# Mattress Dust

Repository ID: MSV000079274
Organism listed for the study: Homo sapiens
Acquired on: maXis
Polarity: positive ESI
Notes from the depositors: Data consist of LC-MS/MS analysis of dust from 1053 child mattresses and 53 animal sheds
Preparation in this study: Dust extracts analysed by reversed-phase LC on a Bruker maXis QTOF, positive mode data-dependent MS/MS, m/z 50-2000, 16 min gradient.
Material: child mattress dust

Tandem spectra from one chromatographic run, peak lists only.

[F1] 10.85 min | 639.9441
```text
133.088[100.0]
144.077[45.8]
166.088[47.1]
177.112[56.5]
188.100[35.4]
221.135[23.4]
333.187[37.7]
385.362[22.2]
421.234[26.6]
613.346[31.6]
```

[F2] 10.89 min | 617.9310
```text
133.086[81.4]
144.076[57.0]
166.091[49.4]
177.112[58.5]
188.101[17.4]
210.114[17.3]
221.137[19.2]
222.140[18.9]
333.184[50.6]
377.215[19.5]
419.219[24.1]
421.238[20.4]
615.440[100.0]
```

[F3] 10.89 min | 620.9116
```text
133.089[5.2]
177.111[9.7]
188.103[5.2]
377.209[4.6]
419.224[5.2]
620.908[100.0]
```

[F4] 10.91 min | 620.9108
```text
144.077[8.3]
166.090[9.3]
177.114[5.7]
377.214[8.6]
620.909[100.0]
```

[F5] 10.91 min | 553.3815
```text
173.155[5.8]
553.380[100.0]
```

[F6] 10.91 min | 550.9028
```text
173.153[100.0]
175.130[70.5]
```

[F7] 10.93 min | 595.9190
```text
133.086[70.6]
144.076[100.0]
166.088[44.7]
177.110[57.1]
188.100[24.9]
210.115[22.4]
333.189[33.9]
377.206[35.5]
421.237[30.2]
```

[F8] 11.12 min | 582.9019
```text
582.401[100.0]
582.902[81.1]
```

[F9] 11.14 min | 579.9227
```text
173.152[100.0]
```

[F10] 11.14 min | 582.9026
```text
173.148[6.3]
582.901[100.0]
```

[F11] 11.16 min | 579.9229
```text
115.114[30.3]
117.091[31.5]
173.152[100.0]
231.192[34.5]
```

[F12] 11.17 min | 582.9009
```text
582.399[100.0]
582.901[69.1]
```

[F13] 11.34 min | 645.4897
```text
645.489[100.0]
```

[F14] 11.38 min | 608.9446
```text
173.152[100.0]
174.154[54.5]
231.193[39.1]
233.182[28.9]
```

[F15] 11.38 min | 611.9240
```text
173.153[6.1]
611.923[100.0]
```

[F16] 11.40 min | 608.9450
```text
115.112[33.8]
117.093[30.2]
173.153[100.0]
231.193[35.0]
313.194[27.7]
369.251[33.8]
503.360[30.5]
```

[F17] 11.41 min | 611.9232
```text
173.153[3.7]
231.196[2.6]
611.922[100.0]
```

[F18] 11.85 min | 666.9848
```text
115.114[42.3]
173.153[100.0]
243.169[46.7]
445.329[44.2]
```

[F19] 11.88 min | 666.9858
```text
115.111[37.4]
173.151[100.0]
174.156[38.8]
214.154[43.1]
231.192[36.7]
```

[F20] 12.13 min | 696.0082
```text
115.113[39.8]
117.094[24.1]
173.153[100.0]
174.157[17.5]
231.192[20.2]
233.173[19.1]
659.468[15.2]
```

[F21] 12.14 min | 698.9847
```text
115.111[9.0]
116.113[3.7]
117.091[3.7]
173.152[12.4]
698.984[100.0]
```

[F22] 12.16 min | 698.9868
```text
115.112[3.9]
173.154[6.9]
174.154[3.5]
185.133[2.8]
231.190[5.2]
311.210[3.9]
387.265[2.7]
698.986[100.0]
```

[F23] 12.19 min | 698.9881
```text
173.155[11.7]
175.128[3.6]
214.156[4.7]
427.306[3.3]
698.986[100.0]
```

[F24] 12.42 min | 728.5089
```text
173.151[25.8]
427.305[11.2]
728.510[100.0]
```

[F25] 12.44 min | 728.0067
```text
173.154[13.2]
728.008[100.0]
```
